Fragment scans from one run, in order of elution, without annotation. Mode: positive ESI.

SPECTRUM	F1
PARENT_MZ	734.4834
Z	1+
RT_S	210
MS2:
74.0971; 100
183.1624; 48
185.1593; 46
147.1856; 13
184.1660; 3
294.2246; 3
75.1003; 3

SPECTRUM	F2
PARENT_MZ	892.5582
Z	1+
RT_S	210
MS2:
183.1624; 100
74.0971; 67
401.2943; 23
147.1856; 15
403.2910; 14
185.1591; 13
292.2286; 7

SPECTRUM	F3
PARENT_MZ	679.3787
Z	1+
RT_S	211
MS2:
132.0552; 100
74.0971; 64
134.0524; 23
183.1622; 22
205.1443; 15
241.1210; 10
96.0789; 10
185.1596; 9
350.1849; 8
352.1841; 5
243.1179; 5
147.1855; 4
207.1417; 3

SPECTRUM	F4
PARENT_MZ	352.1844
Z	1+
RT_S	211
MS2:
74.0971; 100
132.0551; 45
218.8966; 26
96.0787; 19
134.0521; 14
303.3315; 8
66.0484; 5
183.9228; 5

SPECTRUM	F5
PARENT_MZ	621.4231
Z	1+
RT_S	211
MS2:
74.0971; 100
183.1624; 49
185.1594; 12
147.1857; 9

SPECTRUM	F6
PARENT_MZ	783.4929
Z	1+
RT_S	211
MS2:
183.1624; 100
74.0971; 94
185.1591; 17
147.1855; 15
401.2936; 11
403.2939; 7
292.2271; 6
303.3195; 5

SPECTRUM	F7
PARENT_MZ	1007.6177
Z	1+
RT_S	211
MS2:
183.1623; 100
74.0971; 89
185.1596; 71
403.2918; 46
405.2860; 33
147.1851; 26
303.3410; 15
401.2951; 8
486.8461; 6
310.3286; 6
518.0504; 5
373.1089; 5
163.1344; 5
158.1457; 4

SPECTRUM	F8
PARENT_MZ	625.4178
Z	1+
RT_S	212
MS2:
74.0971; 100
185.1594; 35
183.1625; 24
147.1856; 9
75.1004; 2

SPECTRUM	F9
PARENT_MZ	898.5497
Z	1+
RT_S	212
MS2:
74.0971; 100
183.1625; 79
185.1596; 71
147.1857; 21
405.2887; 19
403.2906; 17
294.2270; 8
292.2276; 5
75.1005; 4
186.1648; 4
184.1671; 4
296.2224; 3
401.2953; 3
132.0553; 3
303.6714; 3
594.2701; 2
173.0979; 2
118.9686; 2

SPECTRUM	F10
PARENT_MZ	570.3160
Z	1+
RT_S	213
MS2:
132.0552; 100
74.0971; 83
134.0522; 24
96.0788; 12
183.1623; 12
205.1452; 10
303.3386; 3
241.1186; 3
243.1171; 3
148.1852; 2
162.9868; 2

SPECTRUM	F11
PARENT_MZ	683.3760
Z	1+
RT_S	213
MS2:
74.0971; 100
132.0552; 97
134.0524; 79
185.1591; 20
243.1174; 19
205.1445; 17
183.1629; 13
96.0789; 13
207.1415; 11
354.1812; 9
241.1221; 8
268.1881; 6
427.8026; 6
316.2497; 6

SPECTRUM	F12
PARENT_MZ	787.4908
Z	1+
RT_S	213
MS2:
74.0971; 100
183.1625; 62
185.1595; 46
147.1857; 18
403.2875; 7
405.2877; 5
294.2247; 4
132.0554; 4
571.6169; 3
75.1004; 3
296.2208; 3
74.9918; 3
113.1201; 3
103.0915; 2

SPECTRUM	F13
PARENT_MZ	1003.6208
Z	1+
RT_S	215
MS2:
183.1624; 100
74.0971; 63
403.2912; 38
185.1594; 30
401.2939; 27
147.1858; 16
292.2280; 6
405.2872; 5
294.2240; 4
184.1660; 3
222.9454; 3

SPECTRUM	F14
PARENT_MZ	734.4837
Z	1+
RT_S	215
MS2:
74.0971; 100
183.1624; 49
185.1594; 47
147.1857; 12
294.2249; 4
75.1003; 3
184.1662; 3
405.2899; 2

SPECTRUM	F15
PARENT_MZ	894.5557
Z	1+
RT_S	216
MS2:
183.1624; 100
74.0971; 86
185.1595; 33
403.2908; 22
147.1857; 17
401.2938; 16
292.2284; 6
405.2883; 5
294.2247; 5
184.1665; 3

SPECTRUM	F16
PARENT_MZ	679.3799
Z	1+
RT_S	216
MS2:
132.0552; 100
74.0971; 65
183.1624; 27
134.0524; 22
205.1439; 17
241.1215; 13
96.0788; 10
350.1870; 8
185.1591; 7
352.1820; 6
243.1181; 5
147.1853; 5
207.1409; 3
221.7704; 3
75.1001; 2

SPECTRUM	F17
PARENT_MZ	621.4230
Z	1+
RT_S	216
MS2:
74.0970; 100
183.1623; 52
185.1593; 12
147.1857; 9

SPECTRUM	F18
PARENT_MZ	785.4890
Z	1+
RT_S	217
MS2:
74.0970; 100
183.1623; 84
185.1593; 34
147.1857; 17
403.2917; 9
401.2978; 6
294.2243; 5
292.2271; 5
303.3143; 3
184.1647; 2
526.1310; 2

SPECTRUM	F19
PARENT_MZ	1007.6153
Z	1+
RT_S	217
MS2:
183.1626; 100
74.0971; 83
185.1593; 67
403.2914; 40
405.2893; 25
147.1855; 20
401.2929; 11
184.1649; 9
223.9801; 7
223.9590; 7
294.2268; 6
700.1379; 6
139.1563; 5
291.7023; 5
543.3778; 5
161.1483; 5
699.9901; 5
291.7388; 5
120.9289; 4

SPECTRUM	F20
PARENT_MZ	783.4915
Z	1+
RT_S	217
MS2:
183.1623; 100
74.0971; 94
147.1855; 17
185.1596; 15
401.2923; 10
403.2910; 8
292.2269; 5
220.2818; 4
294.2269; 2

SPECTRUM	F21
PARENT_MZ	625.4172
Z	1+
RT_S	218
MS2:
74.0971; 100
185.1595; 36
183.1624; 24
147.1858; 9
75.1003; 3
303.3293; 2

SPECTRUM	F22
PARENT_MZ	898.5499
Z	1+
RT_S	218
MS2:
74.0971; 100
185.1594; 69
183.1624; 66
403.2898; 21
405.2873; 20
147.1857; 17
294.2246; 9
303.3190; 7
184.1667; 5
401.2943; 4
296.2220; 3
66.9984; 3
407.2871; 3
132.0552; 3
75.1003; 3
236.1035; 3
141.8461; 2

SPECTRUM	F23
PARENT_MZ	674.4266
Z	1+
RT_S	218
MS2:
74.0971; 100
183.1624; 75
185.1595; 14
147.1858; 11
292.2290; 3
401.2954; 2

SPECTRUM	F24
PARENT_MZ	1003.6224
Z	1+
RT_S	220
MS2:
183.1623; 100
74.0971; 58
403.2910; 36
401.2937; 31
185.1595; 24
147.1858; 13
405.2881; 7
292.2278; 6
294.2250; 4
222.9404; 3

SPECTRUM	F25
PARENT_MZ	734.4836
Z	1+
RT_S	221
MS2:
74.0971; 100
183.1624; 53
185.1594; 51
147.1857; 13
294.2249; 3
184.1662; 3
75.1004; 3

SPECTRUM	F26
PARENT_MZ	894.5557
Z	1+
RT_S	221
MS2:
183.1625; 100
74.0971; 86
185.1594; 32
403.2916; 23
147.1858; 16
401.2944; 14
292.2284; 6
294.2262; 5
405.2891; 5
184.1657; 2

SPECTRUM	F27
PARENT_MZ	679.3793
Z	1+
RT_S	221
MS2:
132.0552; 100
74.0971; 62
183.1623; 20
134.0522; 19
205.1439; 15
241.1211; 13
96.0787; 9
352.1837; 7
185.1594; 7
350.1866; 7
243.1184; 6
147.1864; 4
207.1427; 3
222.7791; 3
75.1005; 2

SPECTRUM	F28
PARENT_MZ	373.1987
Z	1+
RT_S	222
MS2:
373.1986; 100
91.0577; 19
74.0968; 12
287.0077; 8
73.0473; 6
355.1864; 5
207.9384; 4
117.0368; 4
188.9925; 4

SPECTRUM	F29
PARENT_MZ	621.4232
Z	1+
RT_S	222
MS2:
74.0971; 100
183.1624; 52
185.1594; 12
147.1858; 9

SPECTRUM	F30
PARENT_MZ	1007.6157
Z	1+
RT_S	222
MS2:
183.1625; 100
74.0971; 88
185.1595; 71
403.2923; 47
405.2910; 30
147.1859; 17
184.1654; 10
401.2911; 9
404.2901; 7
294.2239; 7
657.8590; 6
407.2872; 6
785.4238; 6
445.7654; 6
499.8405; 5
521.4083; 5
74.0004; 5

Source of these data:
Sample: run type: pooled QC
Study: ChemProp2-Xenobiotic Metabolism
Keywords: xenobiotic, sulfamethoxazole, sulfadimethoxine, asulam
